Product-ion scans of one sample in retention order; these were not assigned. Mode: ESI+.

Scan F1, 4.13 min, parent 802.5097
{"mz_values": [59.0632, 391.2824, 392.2858, 393.2896, 617.5170, 782.4051, 800.4971, 800.6133, 802.5095], "intensity_values": [6, 2, 3, 1, 1, 30, 18, 1, 100]}

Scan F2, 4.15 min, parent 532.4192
{"mz_values": [59.0625, 119.0848, 203.1328, 227.1294, 241.1821, 259.1514, 259.1903, 313.2729, 357.2979, 371.3171, 373.3152, 388.3425, 391.3663, 423.3849, 441.3359, 441.3823, 458.2512, 458.3541, 458.4177, 497.3855, 515.3970, 532.4261], "intensity_values": [3, 2, 2, 3, 7, 7, 25, 15, 2, 100, 3, 5, 3, 6, 4, 3, 3, 10, 25, 49, 3, 20]}

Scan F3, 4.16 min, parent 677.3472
{"mz_values": [59.0627, 189.1098, 203.1303, 227.1313, 259.1533, 259.1885, 313.2739, 371.3164, 388.2425, 388.3476, 458.3267, 458.3546, 458.4213, 497.3806, 515.3943, 532.3007, 532.3516, 532.3781, 532.4230, 579.5286, 675.2068, 677.3500], "intensity_values": [16, 3, 4, 3, 14, 9, 26, 69, 4, 8, 4, 4, 26, 77, 5, 3, 15, 5, 25, 5, 3, 100]}

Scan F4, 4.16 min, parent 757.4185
{"mz_values": [59.0636, 259.1483, 259.1857, 313.2762, 365.1346, 371.3150, 388.3306, 458.3630, 458.4276, 497.3824, 532.2732, 532.3701, 532.4080, 532.4384, 579.5259, 677.3494, 677.4435, 677.5023], "intensity_values": [5, 5, 3, 8, 2, 31, 3, 3, 8, 38, 3, 6, 8, 3, 5, 100, 7, 45]}

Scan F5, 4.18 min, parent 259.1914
{"mz_values": [59.0635, 88.1157, 98.9769, 113.0582, 129.0568, 130.0876, 131.0771, 158.0154, 158.0264, 176.0220, 176.0366, 194.0311, 200.1299, 202.1596, 222.8034, 222.9119, 227.1964, 242.1423, 249.8357], "intensity_values": [67, 44, 36, 7, 38, 15, 8, 42, 34, 100, 45, 56, 10, 29, 10, 40, 68, 42, 11]}

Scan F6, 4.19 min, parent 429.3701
{"mz_values": [59.0637, 129.0576, 133.0613, 147.0647, 176.0195, 241.1814, 259.1138, 259.1599, 259.1932, 312.3249, 353.3212, 354.3320, 371.1649, 371.2051, 371.3167, 380.3500, 394.3452, 394.3959, 412.3660, 429.3659], "intensity_values": [58, 6, 3, 29, 3, 23, 3, 3, 43, 3, 6, 3, 11, 24, 100, 6, 4, 4, 3, 18]}

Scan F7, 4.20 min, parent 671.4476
{"mz_values": [59.0627, 147.0653, 241.1812, 259.1899, 301.1452, 354.3569, 371.1357, 371.2097, 371.2418, 371.3152, 371.3881, 393.2999, 394.3371, 412.3458, 429.2385, 429.3253, 429.3703, 429.4188, 654.2928, 654.3369], "intensity_values": [2, 3, 5, 16, 8, 4, 4, 10, 2, 34, 4, 40, 3, 9, 100, 19, 12, 2, 2, 6]}

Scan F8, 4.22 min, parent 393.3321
{"mz_values": [57.0725, 71.0881, 121.0277, 149.0232, 150.0266, 151.0283, 167.0332, 168.0383, 169.0395, 263.1581, 280.1597, 281.1664], "intensity_values": [4, 4, 2, 100, 95, 57, 13, 13, 9, 2, 4, 7]}

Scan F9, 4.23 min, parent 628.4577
{"mz_values": [59.0657, 119.0864, 133.0618, 135.0794, 149.0234, 150.0271, 151.0289, 167.0340, 168.0351, 169.0391, 177.0906, 280.1675, 281.1663, 393.2405, 393.2954, 415.2283, 481.3942, 611.4252], "intensity_values": [3, 9, 2, 2, 60, 70, 40, 11, 8, 6, 23, 7, 9, 3, 100, 2, 2, 17]}

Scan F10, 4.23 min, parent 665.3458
{"mz_values": [119.0857, 133.0656, 149.0245, 150.0254, 151.0270, 177.0920, 235.1475, 237.1637, 279.1199, 281.1666, 350.3372, 393.2961, 411.1793, 415.2377, 429.1876, 481.3802, 545.2455, 611.3845, 611.4343, 628.3311, 628.4806, 665.3458], "intensity_values": [32, 34, 8, 10, 5, 24, 6, 30, 7, 5, 3, 57, 11, 4, 6, 4, 4, 3, 29, 3, 100, 55]}

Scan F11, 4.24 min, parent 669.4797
{"mz_values": [59.0636, 133.0645, 177.0934, 235.1503, 237.1632, 279.1241, 301.1388, 393.2953, 411.1823, 413.2640, 429.1922, 441.1936, 610.4086, 610.4330, 611.4288, 628.4269, 628.4795, 665.3481, 665.4246, 665.4881, 665.5557, 669.4854], "intensity_values": [7, 7, 4, 6, 19, 11, 4, 24, 7, 4, 7, 4, 4, 6, 21, 4, 43, 73, 3, 23, 4, 100]}

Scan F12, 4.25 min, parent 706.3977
{"mz_values": [88.1135, 219.1727, 237.1664, 391.3262, 393.2946, 411.1795, 413.2671, 486.4196, 610.4230, 611.4354, 628.3687, 628.4827, 628.5564, 665.3438, 665.4615, 665.4974, 669.3539, 669.3937, 669.4874, 669.5709, 669.6003, 706.3965], "intensity_values": [17, 4, 5, 3, 9, 4, 4, 4, 11, 9, 3, 28, 3, 35, 5, 4, 4, 6, 100, 3, 4, 68]}

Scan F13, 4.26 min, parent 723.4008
{"mz_values": [59.0634, 219.1750, 237.1617, 316.1873, 393.2914, 411.1752, 413.2699, 486.4261, 610.3967, 611.4231, 628.3799, 628.4653, 628.4893, 665.3538, 669.3772, 669.4888, 669.6089, 706.3163, 706.4005, 706.4965, 706.5554, 723.3993], "intensity_values": [14, 3, 1, 1, 2, 2, 1, 1, 1, 1, 1, 2, 3, 10, 2, 29, 2, 1, 45, 8, 4, 100]}

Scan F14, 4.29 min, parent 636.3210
{"mz_values": [59.0626, 301.1413, 413.2649, 589.2856, 619.2936, 619.4277, 619.4883, 636.3224], "intensity_values": [4, 5, 100, 7, 56, 4, 3, 2]}

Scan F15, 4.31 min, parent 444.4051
{"mz_values": [59.0634, 121.0966, 132.1361, 135.0807, 135.1155, 151.1531, 153.1223, 191.1443, 193.1227, 193.1347, 247.2087, 249.1781, 255.2064, 287.1633, 311.2987, 343.2253, 399.2930, 399.3607, 416.2682, 416.3146, 427.3853, 444.4005], "intensity_values": [44, 9, 15, 100, 10, 7, 7, 38, 32, 20, 15, 15, 15, 54, 8, 49, 8, 13, 16, 93, 15, 81]}

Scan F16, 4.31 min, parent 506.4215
{"mz_values": [88.1151, 116.1443, 135.0781, 191.1429, 193.1312, 247.2146, 249.1865, 311.2995, 343.2328, 377.3369, 377.3735, 416.3180, 427.3546, 427.3818, 444.3087, 444.3340, 444.3768, 444.4036, 463.3054, 463.3309, 463.3750, 463.4588], "intensity_values": [20, 10, 15, 35, 12, 20, 21, 16, 33, 10, 11, 85, 16, 35, 11, 8, 26, 100, 8, 37, 65, 11]}

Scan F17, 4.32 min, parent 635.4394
{"mz_values": [59.0636, 119.0868, 191.1431, 287.1683, 343.2277, 416.2556, 416.3086, 416.3346, 427.3186, 443.3138, 444.4049, 457.2984, 463.2546, 463.3428, 463.3661, 506.4090, 577.3911, 594.3674, 594.4142, 594.4624, 594.5035, 635.4404], "intensity_values": [19, 6, 2, 3, 6, 3, 4, 3, 3, 5, 14, 2, 4, 3, 5, 4, 51, 3, 26, 13, 5, 100]}

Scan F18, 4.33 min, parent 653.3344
{"mz_values": [59.0637, 287.1659, 353.1890, 391.1177, 416.2958, 443.3158, 444.4011, 444.4250, 447.1611, 463.3702, 577.3940, 594.4243, 635.3210, 635.3726, 635.4435, 653.3439], "intensity_values": [3, 3, 2, 3, 3, 4, 2, 3, 3, 4, 28, 28, 2, 2, 100, 55]}

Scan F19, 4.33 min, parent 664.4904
{"mz_values": [88.1126, 283.1125, 339.1741, 391.1054, 416.3254, 443.3121, 444.4126, 447.1655, 463.2921, 463.3647, 463.3914, 577.3934, 594.4193, 594.4594, 597.2661, 635.4465, 635.5134, 653.3406, 653.4288, 653.4816, 653.5215, 653.5588], "intensity_values": [5, 6, 5, 3, 5, 3, 4, 6, 3, 6, 3, 28, 13, 8, 4, 100, 4, 97, 5, 3, 6, 5]}

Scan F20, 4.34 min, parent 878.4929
{"mz_values": [577.3911, 594.4303, 635.4507, 653.3414, 653.4451, 664.4940, 693.4890, 711.3898, 711.5200, 878.4930], "intensity_values": [3, 2, 14, 13, 2, 7, 94, 31, 4, 100]}

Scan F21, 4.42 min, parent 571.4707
{"mz_values": [59.0624, 216.1553, 251.2362, 293.1794, 293.2209, 350.3432, 360.3273, 394.2998, 413.2675, 419.2401, 419.2676, 419.3183, 419.3658, 423.3615, 437.4010, 455.3260, 472.2922, 472.3643, 472.3951, 472.4239, 553.4418, 571.4667], "intensity_values": [7, 6, 9, 11, 7, 100, 7, 6, 35, 7, 6, 50, 14, 6, 6, 6, 13, 6, 57, 9, 6, 23]}

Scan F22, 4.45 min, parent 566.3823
{"mz_values": [119.0855, 177.0906, 281.2156, 305.3063, 323.3224, 340.2283, 340.2555, 340.3475, 340.3984, 367.2611, 395.3005, 415.2777, 437.3146, 497.2439, 497.2847, 497.3033, 497.3559, 497.4064, 497.4316], "intensity_values": [4, 5, 3, 5, 12, 2, 3, 100, 3, 3, 7, 9, 20, 4, 4, 3, 5, 5, 4]}

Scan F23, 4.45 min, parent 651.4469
{"mz_values": [130.0252, 177.0916, 198.0862, 219.1751, 261.1128, 305.3139, 323.3169, 340.3493, 394.2907, 395.3003, 415.2839, 416.2529, 437.3165, 497.2626, 497.3955, 549.3436, 566.3397, 566.3760, 566.4165, 566.4543, 566.4968, 651.4465], "intensity_values": [7, 11, 62, 44, 7, 8, 9, 100, 5, 7, 17, 54, 16, 6, 6, 5, 7, 16, 19, 5, 31, 84]}

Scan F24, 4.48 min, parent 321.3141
{"mz_values": [55.0568, 55.0626, 57.0680, 59.0684, 69.0723, 69.0774, 81.0712, 95.0932, 121.1007, 123.1113, 123.1238, 135.1145, 149.0212, 163.1435, 321.3121], "intensity_values": [7, 10, 5, 11, 7, 7, 4, 9, 4, 12, 4, 20, 5, 6, 100]}

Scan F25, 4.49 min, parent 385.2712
{"mz_values": [163.0748, 303.3046, 321.3190, 338.3413, 360.3250, 362.3093, 362.3324, 385.2741], "intensity_values": [3, 2, 6, 39, 100, 3, 7, 32]}

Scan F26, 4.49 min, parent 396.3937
{"mz_values": [59.0639, 101.0604, 321.3195, 338.3416, 344.3503, 360.3236, 361.2254, 362.3322, 385.2734, 396.3935], "intensity_values": [100, 3, 4, 31, 3, 79, 3, 5, 44, 15]}

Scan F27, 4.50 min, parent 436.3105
{"mz_values": [149.0240, 167.0340, 321.3133, 327.2695, 338.3388, 345.2740, 360.3243, 362.3305, 368.3475, 385.2231, 385.2741, 385.3458, 391.2726, 394.2923, 394.3118, 396.2484, 396.2697, 396.3374, 396.3965, 419.1592, 419.3075, 436.3120], "intensity_values": [8, 3, 7, 3, 38, 4, 100, 7, 4, 4, 55, 3, 7, 3, 4, 4, 9, 6, 29, 4, 4, 28]}

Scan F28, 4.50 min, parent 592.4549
{"mz_values": [149.0239, 297.0549, 321.3237, 338.3415, 360.3250, 362.2721, 362.3363, 368.2775, 385.2761, 394.2987, 395.1488, 396.2627, 396.2896, 396.3178, 396.3953, 419.1595, 419.3389, 436.3064, 436.3350, 436.3706, 436.4099, 592.4466], "intensity_values": [4, 1, 1, 18, 47, 1, 2, 2, 26, 10, 1, 5, 1, 1, 18, 3, 3, 15, 6, 2, 8, 100]}

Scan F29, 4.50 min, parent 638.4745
{"mz_values": [301.1390, 360.3219, 377.0885, 385.2729, 592.4475, 621.3086], "intensity_values": [6, 6, 4, 3, 22, 100]}

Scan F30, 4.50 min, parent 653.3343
{"mz_values": [301.1425, 321.0312, 377.0907, 447.1665, 592.4494, 621.3099, 638.3351, 653.3371], "intensity_values": [4, 3, 5, 6, 11, 100, 20, 41]}

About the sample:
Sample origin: Mus musculus
Material: retinal tissue
Method: QTOF positive mode
Time: 1 year old
Sex: male
Data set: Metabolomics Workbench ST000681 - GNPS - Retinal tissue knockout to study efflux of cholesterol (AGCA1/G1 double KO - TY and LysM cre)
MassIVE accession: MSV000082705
